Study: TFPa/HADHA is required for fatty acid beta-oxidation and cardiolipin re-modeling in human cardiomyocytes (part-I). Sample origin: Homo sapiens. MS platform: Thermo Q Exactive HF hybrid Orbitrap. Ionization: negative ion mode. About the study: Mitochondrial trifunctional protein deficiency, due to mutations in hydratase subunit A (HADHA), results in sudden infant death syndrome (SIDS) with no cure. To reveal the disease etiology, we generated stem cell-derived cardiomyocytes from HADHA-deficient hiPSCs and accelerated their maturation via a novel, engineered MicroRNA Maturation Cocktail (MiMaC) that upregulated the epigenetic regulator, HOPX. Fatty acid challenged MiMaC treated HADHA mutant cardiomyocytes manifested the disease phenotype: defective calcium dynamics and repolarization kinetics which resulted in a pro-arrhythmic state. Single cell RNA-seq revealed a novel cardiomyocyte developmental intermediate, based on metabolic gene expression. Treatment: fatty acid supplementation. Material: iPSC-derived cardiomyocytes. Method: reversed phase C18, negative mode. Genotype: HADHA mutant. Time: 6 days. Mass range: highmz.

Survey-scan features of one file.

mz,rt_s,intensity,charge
1660.1560,346,1.8e4,1
1274.8857,346,1.7e4,1
1831.2799,346,1.6e4,1
1537.2009,346,9.1e4,-
1574.2092,346,5.8e4,1
1633.1973,346,2.1e4,1
1708.2493,346,1.7e4,-
1526.1753,346,2.5e4,1
1701.2130,346,1.9e4,-
1536.1913,346,9.7e4,-
1448.0436,346,7.5e4,1
1350.0316,346,6.4e4,1
1538.1915,346,4.7e4,-
1620.2181,346,4.1e4,-
1582.1432,346,3.7e4,-
1671.1835,346,3.2e4,-
1632.2006,346,2.8e4,-
1597.1600,346,2.0e4,-
1609.1700,346,1.7e4,1
1687.2034,346,1.7e4,-
1634.2182,346,1.7e4,-
1534.1418,346,4.2e4,1
1418.0600,346,2.5e4,-
1584.1515,346,2.0e4,-
1642.2335,347,6.5e4,1
1628.2224,347,3.7e4,1
1709.2514,347,2.2e4,-
1572.1261,347,2.1e4,-
1711.2356,347,1.8e4,-
1650.1606,347,1.5e4,-
1419.0675,347,2.3e4,-
1608.1706,347,2.2e4,-
1356.1379,348,1.8e4,1
1611.1432,348,1.5e4,-
1345.8336,348,9.6e4,1
1398.0264,348,9.0e4,1
1594.1406,348,5.9e4,1
1294.0664,348,5.3e4,1
1466.0565,348,3.8e4,1
1276.0551,348,3.6e4,1
1501.0676,348,3.1e4,-
1331.8167,348,2.6e4,1
1284.0805,348,2.3e4,1
1600.2318,348,2.2e4,1
1209.7321,348,2.1e4,1
1710.2434,348,1.8e4,-
1628.9612,348,1.6e4,1
1359.8500,348,1.5e4,1
1444.0744,348,1.2e5,1
1567.1013,348,1.5e4,-
1460.1069,348,5.4e4,1
1606.1753,348,4.7e4,1
1620.1535,348,4.0e4,1
1516.0669,348,4.0e4,-
1469.0752,348,3.9e4,-
1987.3455,348,3.3e4,1
1506.0376,348,2.7e4,1
1965.3645,349,6.2e4,1
1344.0810,349,4.4e4,-
1419.1028,349,1.6e4,-
1604.1576,349,1.5e4,-
1313.9304,349,2.0e4,1
1240.0580,350,6.9e4,1
1440.0813,350,5.6e4,1
1345.0855,350,4.6e4,1
1556.0571,350,2.8e4,1
1252.8842,350,1.7e4,-
1347.0667,350,5.8e4,-
1432.0920,350,5.2e4,-
1433.0780,350,4.9e4,1
1452.8688,350,3.4e4,-
1282.0689,350,3.0e4,1
1597.2293,350,2.9e4,1
1266.0717,350,1.8e4,-
1832.2920,350,1.5e4,-
1349.0734,350,2.4e4,-
1509.1162,350,2.4e4,-
1473.1018,351,8.9e4,-
1593.1289,351,3.3e4,-
1453.2557,351,3.0e4,-
1483.0995,352,1.0e5,1
1348.0693,352,5.6e4,-
1526.1878,352,5.4e4,-
1601.0699,352,4.8e4,-
1540.0885,352,4.5e4,1
1592.1267,352,3.8e4,-
1453.2975,352,3.6e4,-
1287.0742,352,3.5e4,1
1475.1573,352,3.2e4,1
1573.1719,352,3.1e4,-
1260.8184,352,2.2e4,-
1318.8525,352,1.9e4,-
1215.7739,352,1.7e4,-
1587.0632,352,1.6e4,-
1451.0615,352,5.9e4,-
1606.0769,352,3.4e4,1
1553.1018,352,3.2e4,-
1461.1544,352,2.3e4,-
1336.8624,352,1.9e4,1
1321.9015,352,1.6e4,-
